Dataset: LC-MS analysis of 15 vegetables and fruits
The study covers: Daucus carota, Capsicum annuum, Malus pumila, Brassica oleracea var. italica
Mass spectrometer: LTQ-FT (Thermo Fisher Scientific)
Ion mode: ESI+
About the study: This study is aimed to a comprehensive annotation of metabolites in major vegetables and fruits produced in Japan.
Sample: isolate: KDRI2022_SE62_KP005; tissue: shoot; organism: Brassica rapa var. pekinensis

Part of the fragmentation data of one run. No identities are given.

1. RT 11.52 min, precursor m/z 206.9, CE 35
122.8 [1.00]

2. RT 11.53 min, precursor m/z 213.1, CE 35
195.1 [0.21]
195.9 [1.00]

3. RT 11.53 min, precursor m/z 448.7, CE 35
206.8 [0.08]
232.0 [0.04]
280.7 [1.00]
290.7 [0.75]
364.6 [0.60]
374.9 [0.05]

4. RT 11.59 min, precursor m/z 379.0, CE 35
208.9 [1.00]

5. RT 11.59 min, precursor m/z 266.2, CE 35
84.9 [0.07]
86.9 [0.05]
96.9 [0.06]
98.9 [0.18]
100.9 [0.08]
103.9 [1.00]
116.9 [0.06]
126.9 [0.21]
141.0 [0.09]
153.0 [0.08]
171.0 [0.11]
181.9 [0.11]
189.0 [0.07]
204.0 [0.06]

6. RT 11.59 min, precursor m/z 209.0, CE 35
190.8 [0.46]
191.8 [1.00]

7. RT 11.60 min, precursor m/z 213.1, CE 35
195.1 [0.21]
196.0 [1.00]

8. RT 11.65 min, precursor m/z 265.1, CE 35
80.8 [0.12]
96.8 [0.08]
98.8 [0.30]
100.7 [0.10]
104.0 [1.00]
114.9 [0.08]
116.9 [0.14]
127.0 [0.39]
128.7 [0.08]
140.8 [0.17]
152.9 [0.12]
170.9 [0.23]
219.0 [0.12]
247.2 [0.11]

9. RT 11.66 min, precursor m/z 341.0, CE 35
208.9 [1.00]

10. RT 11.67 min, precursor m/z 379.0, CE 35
208.9 [1.00]
361.0 [0.03]

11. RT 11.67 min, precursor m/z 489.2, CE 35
212.9 [0.11]
297.2 [0.07]
312.1 [0.20]
313.1 [0.06]
315.1 [0.78]
319.2 [0.10]
352.9 [0.06]
357.0 [0.25]
373.2 [0.05]
391.1 [1.00]
440.1 [0.05]
453.2 [0.12]
471.1 [0.22]
472.9 [0.07]

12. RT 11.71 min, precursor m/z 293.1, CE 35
130.0 [0.06]
146.9 [1.00]
231.1 [0.04]
275.0 [0.04]

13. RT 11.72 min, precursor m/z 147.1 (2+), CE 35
129.9 [1.00]

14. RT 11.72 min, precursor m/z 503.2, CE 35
146.7 [0.13]
258.3 [0.23]
292.1 [0.17]
331.9 [1.00]
342.9 [0.22]
349.4 [0.16]
356.2 [0.21]
357.1 [0.72]
391.2 [0.23]
405.1 [0.14]
430.1 [0.35]
439.7 [0.16]
456.1 [0.18]
485.5 [0.87]

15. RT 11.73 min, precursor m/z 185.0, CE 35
86.9 [0.03]
166.9 [1.00]
167.9 [0.23]

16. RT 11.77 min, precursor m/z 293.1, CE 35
129.9 [0.05]
146.9 [1.00]

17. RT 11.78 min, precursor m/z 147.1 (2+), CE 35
129.9 [1.00]

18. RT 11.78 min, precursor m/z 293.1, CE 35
130.1 [0.12]
131.0 [0.10]
147.0 [0.90]
147.9 [1.00]
231.9 [0.06]
232.9 [0.07]
249.0 [0.03]
276.0 [0.23]

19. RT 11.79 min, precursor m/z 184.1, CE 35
59.8 [0.14]
85.8 [1.00]
124.9 [0.28]

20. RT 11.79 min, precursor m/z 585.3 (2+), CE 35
324.9 [1.00]
335.3 [0.38]
339.0 [0.58]
413.8 [0.60]
436.3 [0.45]
438.9 [0.43]
448.4 [0.32]
451.9 [0.36]
453.0 [0.54]
463.3 [0.57]
487.1 [0.78]
527.2 [0.65]
568.1 [0.41]
946.7 [0.88]

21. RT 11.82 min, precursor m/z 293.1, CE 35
129.8 [0.06]
146.9 [1.00]

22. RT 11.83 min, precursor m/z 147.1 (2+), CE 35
129.9 [1.00]

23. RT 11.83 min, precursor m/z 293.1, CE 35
129.9 [0.07]
130.9 [0.04]
146.9 [0.93]
148.0 [1.00]
275.9 [0.10]

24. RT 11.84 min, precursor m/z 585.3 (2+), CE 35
185.1 [0.38]
280.4 [0.54]
303.3 [0.57]
308.9 [0.40]
324.9 [0.40]
422.3 [0.40]
439.0 [0.81]
446.8 [0.45]
450.9 [0.40]
486.9 [1.00]
504.6 [0.97]
525.7 [0.55]
539.0 [0.34]
760.9 [0.63]

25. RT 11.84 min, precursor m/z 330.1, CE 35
178.1 [0.04]
184.0 [1.00]
312.0 [0.22]
313.0 [0.04]

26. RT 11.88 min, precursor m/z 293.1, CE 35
129.9 [0.09]
131.0 [0.09]
147.0 [0.94]
148.0 [1.00]
234.5 [0.04]
276.1 [0.04]

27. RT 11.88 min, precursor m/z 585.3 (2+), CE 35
324.7 [0.27]
384.3 [0.36]
399.2 [0.42]
400.2 [0.26]
423.8 [0.43]
438.3 [0.33]
439.2 [0.50]
445.3 [0.26]
453.5 [0.53]
486.8 [0.65]
538.2 [0.50]
538.9 [0.32]
541.2 [0.33]
566.9 [1.00]

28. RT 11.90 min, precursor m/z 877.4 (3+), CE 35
578.3 [0.23]
610.7 [0.25]
715.2 [1.00]

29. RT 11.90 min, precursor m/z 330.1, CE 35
184.0 [1.00]
197.9 [0.04]
312.1 [0.39]

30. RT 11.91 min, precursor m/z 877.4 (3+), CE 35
635.0 [0.94]
877.1 [1.00]

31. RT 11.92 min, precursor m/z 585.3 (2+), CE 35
231.1 [0.20]
346.3 [0.19]
402.4 [0.32]
403.3 [0.18]
414.6 [0.18]
415.3 [0.24]
417.9 [0.18]
451.0 [0.14]
452.4 [0.31]
463.0 [0.60]
487.2 [1.00]
539.0 [0.30]
567.0 [0.15]
658.5 [0.33]

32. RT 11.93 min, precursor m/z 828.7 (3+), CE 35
297.8 [1.00]
506.2 [0.41]
811.6 [0.36]

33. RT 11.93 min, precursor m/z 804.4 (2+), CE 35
547.6 [1.00]

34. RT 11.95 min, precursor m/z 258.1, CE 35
103.9 [1.00]

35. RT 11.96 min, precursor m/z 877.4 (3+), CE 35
624.3 [0.52]
877.6 [1.00]

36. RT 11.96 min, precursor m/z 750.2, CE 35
287.1 [0.20]
393.1 [0.19]
469.3 [0.55]
477.8 [0.32]
534.8 [0.33]
553.6 [0.45]
558.1 [0.19]
585.5 [0.39]
587.8 [0.20]
603.0 [0.32]
603.8 [0.72]
650.2 [0.27]
651.7 [1.00]
750.5 [0.62]

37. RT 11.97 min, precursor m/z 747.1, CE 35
222.1 [0.43]
374.2 [0.94]
498.8 [0.47]
656.5 [1.00]
729.2 [0.42]

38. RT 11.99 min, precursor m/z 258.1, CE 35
103.9 [1.00]

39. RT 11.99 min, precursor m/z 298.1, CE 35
104.0 [1.00]
104.8 [0.05]
135.9 [0.67]
146.9 [0.10]
163.0 [0.10]
227.0 [0.06]
238.9 [0.76]
280.1 [0.04]
281.1 [0.04]

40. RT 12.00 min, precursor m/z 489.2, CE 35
147.0 [0.08]
213.0 [0.10]
215.2 [0.10]
262.2 [0.13]
306.8 [0.17]
339.6 [0.20]
342.6 [0.60]
370.8 [0.11]
374.4 [0.36]
390.9 [0.17]
429.1 [0.11]
470.7 [1.00]
472.2 [0.57]

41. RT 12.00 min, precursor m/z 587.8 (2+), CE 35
281.3 [1.00]
297.2 [0.34]
298.0 [0.56]
307.2 [0.71]
331.0 [0.34]
332.0 [0.30]
395.8 [0.44]
405.2 [0.37]
456.0 [0.32]
472.2 [0.57]
489.3 [0.57]
490.4 [0.63]
542.1 [0.35]
555.7 [0.59]

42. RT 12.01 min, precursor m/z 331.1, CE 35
168.7 [0.03]
185.0 [0.06]
313.1 [0.39]
314.1 [1.00]

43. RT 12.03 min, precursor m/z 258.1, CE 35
103.9 [1.00]

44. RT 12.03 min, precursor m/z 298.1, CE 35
103.9 [1.00]
130.0 [0.06]
135.9 [0.21]
146.9 [0.88]
208.1 [0.07]
238.9 [0.70]

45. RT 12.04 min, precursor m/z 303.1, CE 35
87.9 [0.04]
151.8 [1.00]

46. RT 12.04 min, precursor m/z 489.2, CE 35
147.1 [0.26]
223.2 [0.22]
243.2 [0.35]
300.1 [0.27]
333.5 [0.28]
338.0 [0.76]
343.3 [1.00]
361.3 [0.34]
390.7 [0.41]
453.1 [0.25]
471.2 [0.35]
472.4 [0.33]
477.2 [0.76]
480.8 [0.43]

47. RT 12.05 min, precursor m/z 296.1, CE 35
103.9 [1.00]
236.8 [0.64]

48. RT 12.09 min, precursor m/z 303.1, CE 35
87.9 [0.04]
151.9 [1.00]

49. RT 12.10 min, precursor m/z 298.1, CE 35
104.0 [1.00]
105.8 [0.06]
135.9 [0.49]
147.1 [0.05]
162.9 [0.22]
199.1 [0.07]
202.2 [0.06]
207.3 [0.14]
208.1 [0.12]
214.4 [0.05]
228.3 [0.10]
238.9 [0.79]
270.0 [0.11]
280.1 [0.07]

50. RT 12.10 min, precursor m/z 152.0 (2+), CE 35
87.9 [1.00]

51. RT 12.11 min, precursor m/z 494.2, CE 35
152.0 [1.00]
270.3 [0.05]
298.3 [0.04]
343.0 [0.04]
458.0 [0.04]
476.0 [0.06]

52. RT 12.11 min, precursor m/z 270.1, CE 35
89.8 [1.00]
148.1 [0.05]
209.9 [0.04]
224.0 [0.05]
252.0 [0.37]
253.2 [0.05]
261.3 [0.07]

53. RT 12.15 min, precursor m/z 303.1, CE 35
87.8 [0.04]
151.9 [1.00]

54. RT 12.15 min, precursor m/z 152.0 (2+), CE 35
87.8 [1.00]

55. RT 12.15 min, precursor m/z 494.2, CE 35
151.8 [1.00]
270.4 [0.05]
298.5 [0.03]
475.9 [0.06]

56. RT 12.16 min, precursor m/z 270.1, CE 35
89.9 [1.00]
251.9 [0.11]

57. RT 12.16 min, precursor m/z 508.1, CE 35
152.0 [1.00]
256.3 [0.03]
284.2 [0.09]
297.1 [0.07]
311.5 [0.06]
356.9 [0.20]
489.8 [0.07]
498.6 [0.03]

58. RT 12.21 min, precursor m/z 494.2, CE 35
151.9 [1.00]
298.3 [0.04]
475.9 [0.10]

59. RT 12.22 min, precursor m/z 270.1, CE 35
89.9 [0.85]
162.9 [0.28]
164.1 [0.27]
192.2 [0.60]
198.0 [0.38]
206.9 [0.36]
210.1 [0.63]
216.0 [0.23]
222.4 [0.33]
224.1 [0.55]
225.9 [0.24]
252.0 [1.00]
253.3 [0.22]
254.1 [0.23]

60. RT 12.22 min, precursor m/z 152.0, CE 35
87.8 [1.00]

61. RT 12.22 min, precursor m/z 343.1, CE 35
289.0 [0.03]
324.9 [1.00]
325.9 [0.03]

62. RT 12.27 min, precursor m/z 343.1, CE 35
163.0 [0.03]
288.8 [0.04]
324.9 [1.00]
326.0 [0.04]

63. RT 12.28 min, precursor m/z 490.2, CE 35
147.9 [1.00]
324.9 [0.04]

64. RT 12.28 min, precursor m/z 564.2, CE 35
163.0 [0.04]
254.9 [1.00]
324.7 [0.04]
416.8 [0.40]

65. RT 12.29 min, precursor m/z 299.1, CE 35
129.9 [0.06]
148.0 [1.00]
151.9 [0.35]
209.0 [0.04]

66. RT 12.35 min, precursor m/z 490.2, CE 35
147.9 [1.00]

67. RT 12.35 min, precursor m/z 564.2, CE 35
162.9 [0.04]
254.9 [1.00]
324.7 [0.04]
416.8 [0.37]

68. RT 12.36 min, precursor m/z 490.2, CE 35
147.9 [1.00]
149.0 [0.35]
327.9 [0.03]
362.1 [0.07]
380.2 [0.05]
473.1 [0.04]

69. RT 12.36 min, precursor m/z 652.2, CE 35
241.0 [0.04]
252.9 [0.05]
258.9 [0.07]
271.0 [0.07]
288.8 [0.25]
310.0 [0.11]
324.9 [1.00]
342.8 [0.09]
471.9 [0.22]
486.8 [0.07]
489.4 [0.05]
490.1 [0.34]
634.1 [0.08]

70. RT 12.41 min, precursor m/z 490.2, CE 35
147.9 [1.00]

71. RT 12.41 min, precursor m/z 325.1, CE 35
126.9 [0.04]
127.9 [0.05]
144.8 [0.06]
145.9 [0.04]
162.9 [0.07]
163.9 [0.06]
253.9 [0.13]
259.3 [0.04]
260.0 [0.10]
269.2 [0.08]
271.9 [0.37]
289.3 [0.32]
290.0 [1.00]
308.0 [0.09]

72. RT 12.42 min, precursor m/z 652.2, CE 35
223.0 [0.05]
252.9 [0.05]
258.7 [0.03]
270.9 [0.13]
288.4 [0.09]
289.1 [0.17]
310.1 [0.12]
325.0 [1.00]
342.8 [0.04]
472.1 [0.15]
486.8 [0.08]
490.0 [0.40]
634.1 [0.19]

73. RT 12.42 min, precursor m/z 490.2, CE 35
148.0 [1.00]
148.9 [0.66]
362.1 [0.04]
378.1 [0.04]
380.0 [0.14]
473.0 [0.07]

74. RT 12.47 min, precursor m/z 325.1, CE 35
126.8 [0.03]
144.8 [0.04]
145.9 [0.03]
162.8 [0.08]
164.0 [0.06]
254.0 [0.07]
258.9 [0.03]
259.9 [0.12]
269.2 [0.06]
272.0 [0.27]
289.1 [0.18]
290.0 [1.00]
307.9 [0.08]

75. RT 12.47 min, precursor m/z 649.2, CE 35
223.1 [0.03]
240.9 [0.04]
252.9 [0.07]
258.7 [0.07]
271.0 [0.05]
288.9 [0.06]
324.9 [1.00]
486.8 [0.11]
639.7 [0.05]

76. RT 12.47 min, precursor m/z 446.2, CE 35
333.2 [1.00]

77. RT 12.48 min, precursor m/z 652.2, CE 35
223.0 [0.06]
253.0 [0.04]
258.8 [0.05]
271.0 [0.10]
288.8 [0.25]
310.2 [0.12]
324.9 [1.00]
471.9 [0.22]
486.8 [0.04]
489.9 [0.32]
634.0 [0.21]

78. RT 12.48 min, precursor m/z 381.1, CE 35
130.0 [0.03]
201.0 [0.08]
203.2 [0.09]
219.1 [1.00]
254.1 [0.05]
266.0 [0.06]
291.2 [0.06]
314.3 [0.08]
321.1 [0.05]
335.2 [0.08]
352.5 [0.03]
363.0 [0.07]
372.3 [0.04]

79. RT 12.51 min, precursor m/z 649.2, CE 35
253.2 [0.04]
270.9 [0.09]
288.8 [0.41]
324.9 [1.00]
450.9 [0.04]
486.7 [0.14]

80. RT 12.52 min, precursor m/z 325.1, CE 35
128.0 [0.04]
144.9 [0.05]
145.9 [0.03]
162.8 [0.07]
163.9 [0.07]
253.9 [0.10]
258.6 [0.03]
259.3 [0.04]
260.0 [0.13]
272.0 [0.31]
289.2 [0.27]
289.9 [1.00]
308.0 [0.07]

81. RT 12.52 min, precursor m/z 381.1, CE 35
201.1 [0.23]
219.0 [1.00]
363.2 [0.08]
371.3 [0.04]

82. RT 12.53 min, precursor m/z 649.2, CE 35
290.1 [0.94]
325.0 [0.42]
325.9 [1.00]
529.7 [0.41]
631.8 [0.60]

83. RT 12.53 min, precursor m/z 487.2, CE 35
221.1 [0.45]
231.2 [0.64]
323.1 [0.75]
325.1 [0.67]
338.4 [1.00]
397.1 [1.00]
445.4 [0.41]
470.3 [0.81]

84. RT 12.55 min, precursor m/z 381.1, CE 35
201.0 [0.08]
205.3 [0.10]
219.0 [1.00]
248.1 [0.05]
290.2 [0.06]
291.2 [0.17]
345.1 [0.08]
362.3 [0.09]
363.2 [0.13]
371.7 [0.17]
380.7 [0.03]

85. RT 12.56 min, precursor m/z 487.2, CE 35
307.4 [0.75]
324.0 [1.00]
325.2 [0.78]
349.0 [0.63]
398.1 [0.79]
427.6 [0.40]
470.3 [0.96]

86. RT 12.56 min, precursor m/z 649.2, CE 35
223.0 [0.45]
290.1 [1.00]
335.7 [0.45]
489.1 [0.18]
590.1 [0.37]
632.2 [0.20]

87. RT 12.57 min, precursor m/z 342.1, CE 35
126.8 [0.04]
144.0 [0.04]
145.0 [0.04]
162.6 [0.07]
179.9 [0.05]
212.2 [0.03]
253.1 [0.03]
258.8 [0.03]
271.0 [0.11]
288.8 [0.43]
306.8 [0.07]
324.4 [0.21]
325.1 [1.00]
336.8 [0.10]

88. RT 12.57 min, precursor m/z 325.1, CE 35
126.9 [0.05]
144.9 [0.04]
146.8 [0.04]
162.9 [0.05]
164.9 [0.05]
255.0 [0.04]
260.4 [0.05]
261.1 [0.04]
265.1 [0.09]
271.1 [0.07]
273.0 [0.18]
288.8 [0.16]
290.8 [1.00]
309.0 [0.08]

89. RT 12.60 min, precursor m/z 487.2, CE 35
306.8 [1.00]
359.0 [0.78]
372.6 [0.26]

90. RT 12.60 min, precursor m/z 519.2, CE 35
177.0 [0.98]
182.3 [0.12]
229.3 [0.07]
244.0 [0.07]
268.5 [0.73]
296.5 [1.00]
307.4 [0.15]
311.1 [0.18]
348.1 [0.10]
366.4 [0.10]
399.2 [0.20]
459.3 [0.07]
501.3 [0.33]
502.5 [0.17]

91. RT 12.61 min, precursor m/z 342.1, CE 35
137.1 [0.05]
144.7 [0.05]
180.0 [0.16]
196.0 [0.04]
210.9 [0.08]
237.3 [0.15]
241.0 [0.06]
270.9 [0.06]
289.1 [0.50]
298.2 [0.05]
310.3 [0.15]
324.7 [1.00]
325.8 [0.04]
